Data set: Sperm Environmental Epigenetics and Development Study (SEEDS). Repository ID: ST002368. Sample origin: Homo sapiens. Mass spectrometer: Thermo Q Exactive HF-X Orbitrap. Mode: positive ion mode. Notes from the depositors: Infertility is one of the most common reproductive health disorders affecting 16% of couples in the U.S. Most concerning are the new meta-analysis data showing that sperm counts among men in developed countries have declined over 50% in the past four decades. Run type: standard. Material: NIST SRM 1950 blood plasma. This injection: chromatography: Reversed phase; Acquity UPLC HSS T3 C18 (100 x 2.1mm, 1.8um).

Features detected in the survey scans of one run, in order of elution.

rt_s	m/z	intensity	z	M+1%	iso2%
13	157.9662	1.1e5	-	-	-
14	97.0649	4.6e5	-	-	-
14	105.1105	4.2e5	-	-	-
14	117.0911	3.5e5	-	-	-
14	178.9567	3.1e5	-	-	-
14	163.0603	2.1e5	-	-	-
14	300.0653	1.3e5	-	-	-
14	153.0660	1.2e5	-	-	-
16	101.0598	5.6e5	-	-	-
17	99.0441	7.6e5	-	-	-
17	102.0551	7.5e5	-	-	-
17	157.9780	1.5e5	-	-	-
17	158.1177	1.4e5	-	-	-
17	149.9647	1.3e5	-	-	-
17	118.1252	1.3e5	-	-	-
19	86.0601	4.6e5	-	-	-
20	150.9723	1.2e5	-	-	-
23	86.0965	1.2e6	-	-	-
23	137.0592	2.5e5	-	-	-
23	161.0446	2.0e5	-	-	-
23	139.0503	1.2e5	-	-	-
25	84.9597	1.2e7	-	-	-
25	73.0649	1.2e7	-	-	-
25	91.0391	9.2e6	-	-	-
25	297.0825	6.5e6	-	-	-
25	167.9717	6.2e6	-	-	-
25	172.9925	3.9e6	-	-	-
25	83.0216	3.6e6	-	-	-
25	164.9846	3.1e6	-	-	-
25	227.9384	2.5e6	-	-	-
25	191.9721	2.5e6	-	-	-
25	130.9820	2.0e6	-	-	-
25	225.0430	1.8e6	-	-	-
25	187.0082	1.8e6	-	-	-
25	178.9639	1.6e6	-	-	-
25	152.9694	1.6e6	-	-	-
25	102.0915	1.5e6	-	-	-
25	139.9768	1.1e6	-	-	-
25	138.9915	8.9e5	-	-	-
25	141.0140	8.4e5	-	-	-
25	227.0222	6.2e5	-	-	-
25	241.9540	4.6e5	-	-	-
25	146.9947	2.9e5	-	-	-
25	155.0296	2.4e5	-	-	-
25	205.0120	1.5e5	-	-	-
25	194.9952	1.4e5	-	-	-
25	193.0289	1.3e5	-	-	-
25	146.9859	1.1e5	-	-	-
26	113.1074	2.2e5	-	-	-
26	136.9564	1.6e5	-	-	-
26	93.0911	1.3e5	-	-	-
26	73.9450	1.3e5	-	-	-
26	165.9810	1.2e5	-	-	-
28	105.0031	3.3e6	-	-	-
29	161.0122	1.1e7	-	-	-
29	126.0276	1.9e5	-	-	-
30	123.0139	1.1e7	-	-	-
30	107.0009	1.0e7	-	-	-
30	130.9653	9.8e6	-	-	-
30	106.0042	8.6e6	-	-	-
30	132.9983	8.3e6	-	-	-
30	101.0085	5.1e6	-	-	-
30	203.2231	4.5e6	-	-	-
30	151.0089	4.1e6	-	-	-
30	137.0296	3.7e6	-	-	-
30	133.0347	3.5e6	-	-	-
30	162.9915	3.3e6	-	-	-
30	106.9633	2.8e6	-	-	-
30	147.0140	2.7e6	-	-	-
30	166.9865	2.6e6	-	-	-
30	124.9739	2.4e6	-	-	-
30	88.9903	1.9e6	-	-	-
30	149.0123	1.4e6	-	-	-
30	129.1388	8.7e5	-	-	-
30	112.1122	6.5e5	-	-	-
30	309.2036	1.9e5	-	-	-
30	108.0443	1.4e5	-	-	-
32	130.0864	9.6e6	-	-	-
32	133.0973	9.1e6	-	-	-
32	116.0707	5.7e6	-	-	-
32	84.0809	4.4e6	-	-	-
32	148.1163	1.8e6	-	-	-
32	115.0867	1.1e6	-	-	-
33	177.0612	7.4e6	-	-	-
33	99.0417	4.7e6	-	-	-
33	185.0422	8.4e5	-	-	-
33	167.0316	6.0e5	-	-	-
33	335.1253	5.8e5	-	-	-
33	153.0528	4.0e5	-	-	-
33	193.1313	3.1e5	-	-	-
34	135.0030	1.0e6	-	-	-
36	178.0588	7.9e6	-	-	-
36	161.1285	1.4e6	-	-	-
36	152.0689	1.2e6	-	-	-
37	170.0925	4.5e6	-	-	-
37	110.0714	3.1e6	-	-	-
38	127.0391	9.3e6	1	17	-
38	102.0551	8.7e6	-	-	-
38	118.0852	6.2e6	-	-	-
38	74.0601	3.6e6	-	-	-
38	86.0601	1.2e6	-	-	-
39	198.0850	6.1e6	-	-	-
39	81.0336	2.4e6	-	-	-
39	146.0531	2.3e6	-	-	-
39	219.0267	1.4e6	-	-	-
39	143.0335	1.1e6	-	-	-
40	223.0925	1.1e7	-	-	-
40	140.0683	8.4e6	-	-	-
40	136.0483	7.9e6	-	-	-
40	99.0441	4.8e6	-	-	-
40	163.0602	4.0e6	-	-	-
40	160.0969	2.6e6	-	-	-
40	146.0813	2.3e6	-	-	-
40	198.0973	1.4e6	-	-	-
40	161.0443	7.4e5	-	-	-
40	126.0543	6.7e5	-	-	-
40	73.0285	6.4e5	-	-	-
40	101.0235	6.1e5	-	-	-
40	187.0790	4.2e5	-	-	-
40	141.0543	3.3e5	-	-	-
42	98.9843	9.5e6	-	-	-
42	134.0812	2.9e6	-	-	-
42	87.0441	2.8e6	-	-	-
42	117.0547	2.5e6	-	-	-
42	119.0340	1.9e6	-	-	-
42	270.9665	9.3e5	-	-	-
42	261.0112	7.8e5	-	-	-
42	265.0231	7.5e5	-	-	-
42	173.0211	5.5e5	-	-	-
42	127.0503	5.4e5	-	-	-
42	200.0443	4.3e5	-	-	-
42	142.0500	2.2e5	-	-	-
42	127.1119	1.9e5	-	-	-
43	73.0649	1.2e7	-	-	-
43	177.0071	8.5e6	-	-	-
43	141.0659	6.0e6	-	-	-
43	94.0652	4.7e6	-	-	-
43	157.0609	4.3e6	-	-	-
43	116.0685	4.2e6	-	-	-
43	162.0761	4.1e6	-	-	-
43	144.1011	3.6e6	-	-	-
43	192.9795	3.5e6	-	-	-
43	89.0598	3.1e6	-	-	-
43	176.9924	3.0e6	-	-	-
43	80.9479	1.9e6	-	-	-
43	74.0964	1.7e6	-	-	-
43	284.0797	1.7e6	-	-	-
43	144.0657	1.6e6	-	-	-
43	310.1131	1.4e6	-	-	-
43	123.0442	1.4e6	-	-	-
43	113.0234	1.2e6	-	-	-
43	292.1026	8.8e5	-	-	-
43	72.0809	7.9e5	-	-	-
43	71.0492	7.2e5	-	-	-
43	164.9206	6.9e5	-	-	-
43	124.0380	6.1e5	-	-	-
43	92.0424	3.5e5	-	-	-
43	247.0579	3.3e5	-	-	-
43	108.9140	2.9e5	-	-	-
43	102.0995	2.1e5	-	-	-
43	135.0442	2.0e5	-	-	-
43	111.0805	1.8e5	-	-	-
44	102.9703	7.0e6	-	-	-
44	118.0749	6.7e6	-	-	-
44	150.9689	4.8e6	-	-	-
44	132.9583	4.7e6	-	-	-
44	173.0422	4.6e6	-	-	-
44	120.9809	4.6e6	-	-	-
44	205.0820	4.6e6	-	-	-
44	133.0496	3.8e6	-	-	-
44	143.0817	2.7e6	-	-	-
44	147.0653	2.6e6	-	-	-
44	111.0442	2.6e6	-	-	-
44	148.0388	2.0e6	1	16	-
44	204.0867	1.7e6	-	-	-
44	365.1054	1.4e6	-	-	-
44	142.9387	1.2e6	-	-	-
44	116.1070	1.1e6	-	-	-
44	155.0288	9.3e5	-	-	-
44	134.0449	9.0e5	-	-	-
44	98.0601	7.6e5	-	-	-
44	227.0638	7.4e5	-	-	-
44	126.9245	7.0e5	-	-	-
44	186.0763	6.9e5	-	-	-
44	85.0649	6.6e5	-	-	-
44	125.0235	6.5e5	-	-	-
44	139.0386	5.1e5	-	-	-
44	336.9312	3.8e5	-	-	-
44	122.0599	2.7e5	-	-	-
44	168.0652	2.6e5	-	-	-
44	99.0554	2.1e5	-	-	-
44	137.0962	2.1e5	-	-	-
46	165.0759	3.0e6	-	-	-
46	75.0999	2.3e6	-	-	-
46	148.0969	2.0e6	-	-	-
46	302.0195	1.9e6	-	-	-
46	367.9914	1.4e6	-	-	-
46	83.0492	1.3e6	-	-	-
46	189.0871	1.0e6	-	-	-
46	282.1182	9.1e5	-	-	-
46	161.0446	8.3e5	-	-	-
46	274.0916	8.2e5	-	-	-
46	344.0140	7.3e5	-	-	-
46	131.0704	4.7e5	-	-	-
46	324.0015	4.5e5	-	-	-
46	177.0407	3.8e5	-	-	-
46	112.0392	3.2e5	-	-	-
46	122.0272	3.0e5	-	-	-
46	101.0347	2.5e5	-	-	-
46	155.1068	2.1e5	-	-	-
46	201.0371	1.9e5	-	-	-
47	229.1184	9.3e6	1	9	-
47	118.9427	6.1e6	-	-	-
47	128.0707	2.1e6	-	-	-
47	132.0657	2.0e6	-	-	-
47	100.1122	1.6e6	-	-	-
47	200.1282	1.5e6	-	-	-
47	235.0925	1.4e6	-	-	-
47	110.0602	1.4e6	-	-	-
47	159.0633	1.2e6	-	-	-
47	140.9402	1.2e6	-	-	-
47	358.9964	1.1e6	-	-	-
47	131.1181	1.0e6	-	-	-
47	88.1122	1.0e6	-	-	-
47	393.0020	6.2e5	-	-	-
47	259.0924	6.2e5	-	-	-
47	369.0409	6.1e5	-	-	-
47	96.0443	5.3e5	-	-	-
47	122.9296	5.0e5	-	-	-
47	154.9558	4.7e5	-	-	-
47	177.0871	4.5e5	-	-	-
47	157.0479	4.4e5	-	-	-
47	112.0758	3.7e5	-	-	-
47	142.9372	2.7e5	-	-	-
47	369.0249	2.4e5	-	-	-
47	163.0027	1.6e5	-	-	-
49	136.9533	9.7e6	1	2	-
49	84.9598	8.5e6	-	-	-
49	371.0202	2.3e6	-	-	-
49	97.0398	5.7e5	-	-	-
49	370.0238	2.0e5	-	-	-
49	86.9928	1.8e5	-	-	-
50	91.0391	1.0e7	-	-	-
50	185.0422	5.9e6	-	-	-
50	103.0391	4.9e6	-	-	-
50	143.0317	4.2e6	-	-	-
50	161.0121	1.2e6	-	-	-
50	172.9429	4.5e5	-	-	-
50	231.0476	3.8e5	-	-	-
50	202.9308	3.4e5	-	-	-
51	132.9584	1.3e7	-	-	-
51	192.0326	6.4e6	1	6	4
51	188.1283	2.3e6	-	-	-
51	146.0272	1.6e6	-	-	-
51	249.1082	9.4e5	-	-	-
51	205.0021	9.0e5	-	-	-
51	220.9744	8.9e5	-	-	-
51	215.0163	5.6e5	-	-	-
51	138.9915	5.3e5	-	-	-
51	219.9666	4.3e5	-	-	-
51	278.1234	2.6e5	-	-	-
51	171.9963	2.4e5	-	-	-
51	160.9533	2.3e5	-	-	-
51	100.0216	2.2e5	-	-	-
51	158.9745	2.0e5	-	-	-
51	233.9823	1.7e5	-	-	-
51	173.9925	1.6e5	-	-	-
53	136.9533	1.1e7	1	2	-
53	120.9809	1.1e7	-	-	-
53	118.9427	7.6e6	-	-	-
53	132.9874	3.3e6	-	-	-
53	83.0217	2.1e6	-	-	-
53	301.1507	2.0e6	-	-	-
53	164.9482	1.8e6	-	-	-
53	135.9455	1.0e6	-	-	-
53	153.9561	7.7e5	-	-	-
53	139.0731	6.9e5	-	-	-
53	146.0450	6.0e5	-	-	-
53	194.0483	3.8e5	-	-	-
53	140.9492	3.4e5	-	-	-
53	123.0554	2.6e5	-	-	-
53	107.9720	1.3e5	-	-	-
55	146.1177	1.7e6	-	-	-
55	170.0425	1.0e6	-	-	-
55	147.9658	5.7e5	-	-	-
55	174.0875	3.8e5	-	-	-
55	163.9404	3.4e5	-	-	-
55	124.9739	3.3e5	-	-	-
55	106.0500	2.8e5	-	-	-
56	214.0145	3.3e5	-	-	-
56	129.0911	1.7e5	-	-	-
56	143.0705	1.7e5	-	-	-
57	130.0861	6.2e6	-	-	-
57	162.0502	3.6e6	-	-	-
57	216.0979	2.8e6	-	-	-
57	203.0349	2.2e6	-	-	-
57	172.1333	1.6e6	-	-	-
59	131.0898	5.3e6	-	-	-
59	189.0734	4.8e6	1	8	-
59	184.1082	4.4e6	-	-	-
59	171.0629	9.1e5	-	-	-
59	125.0230	2.7e5	-	-	-
59	125.0963	1.9e5	-	-	-
59	185.0129	1.8e5	-	-	-
59	136.0752	1.8e5	-	-	-
59	125.0599	1.7e5	-	-	-
59	184.9694	1.5e5	-	-	-
60	144.1020	1.2e7	-	-	-
60	84.9598	9.5e6	-	-	-
60	149.9612	9.2e6	1	2	-
60	156.0769	7.2e6	-	-	-
60	203.1391	7.0e6	-	-	-
60	118.0501	5.6e6	-	-	-
60	181.9873	3.3e6	-	-	-
60	167.9717	3.2e6	-	-	-
60	191.9721	2.6e6	-	-	-
60	172.9926	2.5e6	-	-	-
60	148.9759	2.5e6	-	-	-
60	177.9563	2.3e6	-	-	-
60	130.9654	1.5e6	-	-	-
60	178.9639	1.5e6	-	-	-
60	76.0394	1.5e6	-	-	-
60	227.9384	1.4e6	-	-	-
60	130.9814	1.3e6	-	-	-
60	166.0840	1.1e6	-	-	-
60	178.0864	9.2e5	-	-	-
60	162.9915	8.7e5	-	-	-
60	127.0346	8.4e5	-	-	-
60	100.0394	6.8e5	-	-	-
60	139.0183	6.3e5	-	-	-
60	213.9227	5.3e5	-	-	-
60	241.9540	4.5e5	-	-	-
60	162.9893	4.2e5	-	-	-
60	245.9489	4.1e5	-	-	-
60	190.9928	4.0e5	-	-	-
60	222.9749	3.9e5	-	-	-
60	158.9768	3.7e5	-	-	-
60	171.0336	3.7e5	-	-	-
60	160.9646	3.6e5	-	-	-
60	198.9850	3.1e5	-	-	-
60	168.9805	2.9e5	-	-	-
60	195.9666	2.7e5	-	-	-
60	170.9972	2.7e5	-	-	-
60	145.9667	2.7e5	-	-	-
60	217.9540	2.6e5	-	-	-
60	231.9333	1.9e5	-	-	-
60	189.9925	1.9e5	-	-	-
60	179.9920	1.8e5	-	-	-
60	157.9780	1.8e5	-	-	-
60	93.0128	1.7e5	-	-	-
60	119.9433	1.7e5	-	-	-
60	160.0165	1.7e5	-	-	-
60	199.9435	1.6e5	-	-	-
60	153.9672	1.5e5	-	-	-
62	116.9860	6.9e6	-	-	-
62	164.9846	6.8e6	-	-	-
62	134.9966	5.4e6	-	-	-
62	115.0503	4.8e6	-	-	-
62	126.0530	3.7e6	-	-	-
62	173.0289	3.4e6	-	-	-
62	139.0503	2.8e6	-	-	-
62	143.0317	2.3e6	-	-	-
62	155.0452	2.1e6	-	-	-
62	166.0864	1.5e6	-	-	-
62	196.0030	1.3e6	-	-	-
62	125.0391	1.0e6	-	-	-
62	149.0123	9.5e5	-	-	-
62	167.0132	4.0e5	-	-	-
62	153.0072	2.7e5	-	-	-
62	174.0289	2.3e5	-	-	-
62	158.9644	2.1e5	-	-	-
62	190.9963	1.8e5	-	-	-
63	84.0809	1.1e7	-	-	-
63	158.1177	7.3e6	-	-	-
63	152.0684	3.4e6	-	-	-
63	113.0347	2.0e6	-	-	-
65	145.1337	2.3e6	-	-	-
65	199.0214	1.6e6	-	-	-
65	112.0394	1.1e6	-	-	-
65	121.9662	5.0e5	-	-	-
65	232.9744	4.5e5	-	-	-
65	128.1072	2.5e5	-	-	-
65	149.9976	2.3e5	-	-	-
65	101.1074	1.7e5	-	-	-
66	193.0021	1.1e7	1	5	-
66	265.0230	6.8e6	-	-	-
66	205.0288	5.9e6	-	-	-
66	219.0177	5.7e6	-	-	-
66	102.0551	5.0e6	-	-	-
66	119.0179	5.0e6	-	-	-
66	164.0683	4.0e6	-	-	-
66	221.9822	3.8e6	-	-	-
66	237.0282	3.5e6	-	-	-
66	207.9666	3.4e6	-	-	-
66	208.9743	3.3e6	-	-	-
66	162.9689	3.2e6	-	-	-
66	142.0864	3.1e6	-	-	-
66	116.9635	3.1e6	-	-	-
66	279.9875	3.0e6	-	-	-
66	257.0134	2.9e6	-	-	-
